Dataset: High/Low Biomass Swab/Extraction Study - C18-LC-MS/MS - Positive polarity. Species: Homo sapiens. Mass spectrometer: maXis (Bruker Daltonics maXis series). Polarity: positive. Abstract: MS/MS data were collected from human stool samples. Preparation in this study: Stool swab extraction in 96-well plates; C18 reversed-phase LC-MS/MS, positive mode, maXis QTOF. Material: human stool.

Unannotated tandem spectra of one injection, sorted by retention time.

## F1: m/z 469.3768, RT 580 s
469.3750 [100], 467.4356 [33], 467.3700 [42], 254.0911 [31], 233.9118 [36], 225.1125 [37], 212.0758 [38], 178.1198 [33], 130.1055 [36], 129.0983 [31]

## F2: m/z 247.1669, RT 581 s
231.0864 [26], 206.1333 [24], 206.0828 [32], 204.1258 [24], 189.1351 [37], 187.1117 [26], 125.0863 [23], 124.0879 [100], 95.0608 [29], 87.0415 [24]

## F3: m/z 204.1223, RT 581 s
204.1257 [100], 173.0956 [21], 162.9099 [23], 162.1039 [26], 159.0855 [21], 149.0988 [23], 144.0585 [20], 101.0608 [29], 94.8612 [24], 87.0464 [33]

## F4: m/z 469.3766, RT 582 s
469.3818 [100], 467.4062 [23], 467.3650 [38], 416.1930 [23], 287.1800 [40], 254.0961 [27], 216.1252 [27], 158.9651 [23], 133.1047 [21], 104.9738 [26]

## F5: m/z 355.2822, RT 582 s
355.2812 [100], 353.3562 [41], 353.3513 [35], 317.0798 [20], 309.3005 [22], 283.2369 [19], 226.9643 [25], 193.1177 [23], 172.0952 [23], 125.1352 [24]

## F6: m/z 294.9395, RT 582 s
293.1733 [31], 228.1249 [44], 226.9490 [55], 226.1114 [31], 214.1481 [31], 196.0993 [35], 182.1839 [38], 169.0907 [30], 158.9644 [100], 90.9788 [33]

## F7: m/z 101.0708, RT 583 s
101.0721 [100], 93.7781 [16]

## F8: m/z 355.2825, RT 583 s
355.2814 [100], 353.3521 [48], 353.2137 [28], 339.3588 [23], 315.2597 [23], 260.1262 [21], 226.9514 [30], 201.1291 [25], 189.1107 [20], 161.0226 [22]

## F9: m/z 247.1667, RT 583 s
247.1680 [40], 229.1084 [29], 204.9820 [35], 187.1147 [29], 186.1288 [28], 172.0947 [62], 124.0866 [100], 109.0647 [29], 101.0562 [65], 80.9493 [28]

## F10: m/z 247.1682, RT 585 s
247.1653 [78], 216.0673 [38], 213.1373 [46], 189.1164 [47], 172.0938 [68], 165.1178 [100], 148.9850 [41], 137.0726 [48], 124.0864 [94], 87.0621 [44]

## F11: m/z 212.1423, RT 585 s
212.1461 [100], 173.1012 [37], 172.9888 [28], 171.0773 [15], 171.0591 [22], 152.0634 [27], 140.0401 [25], 120.0789 [32]

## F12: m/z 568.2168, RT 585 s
372.8077 [25], 338.1098 [35], 337.1079 [100], 326.8983 [26], 254.0979 [31], 226.9550 [34], 172.0982 [28], 125.0843 [28], 124.0875 [36], 97.1230 [26]

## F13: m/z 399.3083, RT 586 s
399.3101 [100], 397.3007 [32], 352.7577 [26], 261.1199 [32], 233.0704 [23], 190.9130 [19], 171.0667 [24], 165.0997 [18], 107.9669 [20], 93.0689 [20]

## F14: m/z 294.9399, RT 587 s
293.1771 [24], 269.1560 [25], 226.9514 [100], 221.1141 [25], 162.9913 [23], 161.0175 [23], 158.9650 [33], 152.0755 [26], 90.9783 [46], 89.0621 [24]

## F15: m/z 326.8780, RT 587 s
325.3182 [46], 323.7387 [30], 310.2072 [31], 270.0962 [31], 201.9758 [29], 190.9035 [34], 158.9660 [100], 133.0842 [29], 111.1153 [28], 90.9756 [56]

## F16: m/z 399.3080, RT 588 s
399.3104 [100], 381.2812 [26], 339.7910 [24], 339.1170 [19], 337.1194 [19], 254.0977 [19], 253.0719 [21], 239.1499 [21], 135.0040 [21], 101.0592 [19]

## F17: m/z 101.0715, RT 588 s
101.1273 [6], 101.0726 [100]

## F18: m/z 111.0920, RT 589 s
111.0924 [100], 87.0454 [3]

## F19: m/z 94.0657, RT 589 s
94.0660 [100], 93.0576 [34]

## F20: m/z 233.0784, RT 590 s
233.0780 [100], 203.0904 [13], 191.1533 [12], 190.9067 [14], 189.1050 [13], 173.0643 [12], 172.0991 [58], 149.0697 [13], 107.9648 [12], 87.0434 [15]

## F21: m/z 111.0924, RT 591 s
111.0927 [100], 94.0457 [6]

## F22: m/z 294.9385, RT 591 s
266.1501 [20], 256.1360 [24], 255.1410 [34], 226.9511 [100], 217.0674 [19], 163.9672 [22], 158.9621 [46], 150.1371 [19], 139.1236 [21], 90.9796 [20]

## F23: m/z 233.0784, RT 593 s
233.0778 [100], 217.0151 [17], 177.0973 [14], 174.1048 [15], 173.1299 [16], 172.0984 [48], 158.0893 [18], 130.0943 [19], 122.0718 [16], 94.0652 [14]

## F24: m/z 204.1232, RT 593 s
204.1260 [83], 176.1092 [89], 158.0818 [100], 147.1005 [86], 138.0893 [88], 132.0336 [95], 122.0762 [89], 106.0645 [99], 88.0481 [100], 87.0491 [91]

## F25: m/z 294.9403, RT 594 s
293.1658 [20], 279.2466 [25], 278.8381 [19], 252.1464 [20], 226.9545 [100], 209.1017 [18], 185.1023 [21], 158.9647 [37], 96.0892 [22], 90.9768 [31]

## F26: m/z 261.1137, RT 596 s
259.1042 [63], 247.1045 [71], 240.1503 [74], 219.0966 [64], 218.1177 [63], 204.1205 [76], 191.1119 [61], 175.0948 [60], 165.0641 [84], 158.9679 [100]

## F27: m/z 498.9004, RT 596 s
362.9325 [28], 281.1433 [16], 227.9572 [15], 226.9520 [100], 208.0936 [15], 202.1030 [14], 172.0929 [13], 158.9648 [45], 90.9783 [27], 82.9453 [14]

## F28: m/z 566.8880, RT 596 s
437.2572 [17], 431.9188 [17], 430.9170 [47], 362.9245 [50], 338.1100 [29], 337.1046 [27], 294.9408 [18], 226.9526 [100], 158.9662 [87], 90.9771 [17]

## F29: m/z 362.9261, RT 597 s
344.1769 [11], 304.1681 [14], 296.1357 [9], 236.0665 [9], 229.1411 [9], 226.9502 [100], 181.0185 [9], 163.0774 [8], 158.9636 [46], 90.9755 [22]

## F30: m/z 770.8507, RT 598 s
646.8419 [47], 613.4066 [43], 529.8534 [43], 397.2410 [48], 365.3398 [44], 365.1308 [50], 310.0703 [44], 294.9394 [54], 226.9540 [100], 218.9227 [41]

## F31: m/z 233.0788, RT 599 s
220.9543 [50], 215.9295 [45], 209.0667 [47], 195.0039 [48], 191.9674 [50], 180.0061 [50], 172.1000 [83], 146.9821 [55], 133.9709 [46], 87.0436 [100]

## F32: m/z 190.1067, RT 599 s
190.1101 [100], 168.0866 [48], 167.9657 [96], 165.9603 [80], 143.9989 [53], 130.0855 [47], 122.9629 [66], 121.9713 [88], 105.9641 [61], 105.0341 [64]

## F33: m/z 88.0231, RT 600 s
86.0065 [100], 85.0057 [38], 84.9892 [30], 78.9996 [31], 77.9989 [39], 77.0005 [44], 76.9325 [28]

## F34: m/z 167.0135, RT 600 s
162.0087 [22], 144.0190 [5], 143.9975 [62], 141.9591 [5], 126.9896 [10], 125.9860 [80], 108.0702 [5], 102.9697 [10], 88.8970 [5], 84.9596 [100]
